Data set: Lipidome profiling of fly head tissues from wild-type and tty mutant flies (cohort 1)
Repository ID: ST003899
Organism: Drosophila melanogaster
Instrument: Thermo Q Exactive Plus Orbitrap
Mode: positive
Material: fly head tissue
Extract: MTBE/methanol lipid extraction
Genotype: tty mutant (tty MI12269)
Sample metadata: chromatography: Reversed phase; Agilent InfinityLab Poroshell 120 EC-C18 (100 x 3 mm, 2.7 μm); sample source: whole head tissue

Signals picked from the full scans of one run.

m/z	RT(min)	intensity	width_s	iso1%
311.258	14.22	2.6e6	13	21
752.556	14.22	2.0e6	17	-
589.480	14.22	1.1e6	12	40
587.534	14.22	6.9e5	11	-
772.585	14.23	5.3e6	12	47
598.504	14.23	2.9e6	10	39
568.567	14.24	1.1e6	11	43
572.525	14.25	1.4e6	11	-
593.514	14.27	6.9e5	10	39
610.541	14.28	3.8e7	11	41
756.590	14.28	1.7e7	12	49
624.520	14.28	4.2e6	11	41
575.504	14.28	1.3e6	11	-
565.567	14.28	1.3e6	10	39
580.567	14.28	9.6e5	11	44
622.541	14.28	8.3e5	13	42
638.573	14.28	6.9e5	10	56
612.547	14.31	3.0e6	11	-
706.575	14.31	2.5e6	12	-
615.496	14.31	1.1e6	11	38
598.541	14.33	9.1e6	11	39
732.589	14.34	4.3e7	11	39
698.255	14.34	1.4e6	11	66
707.579	14.34	1.3e6	11	-
672.520	14.34	1.6e6	10	49
636.556	14.36	1.3e7	11	44
605.585	14.36	2.1e6	10	43
754.573	14.36	7.9e5	11	-
833.241	14.39	1.9e6	10	75
612.521	14.39	8.7e5	9	44
624.556	14.41	2.5e6	16	-
832.241	14.41	2.4e6	10	-
650.536	14.41	1.6e6	11	49
835.238	14.41	7.9e5	10	43
698.536	14.43	1.1e6	11	47
758.605	14.45	2.7e7	12	49
594.582	14.45	4.2e6	10	45
586.541	14.45	3.3e6	10	41
576.572	14.45	9.5e5	10	53
362.225	14.46	1.1e6	120	-
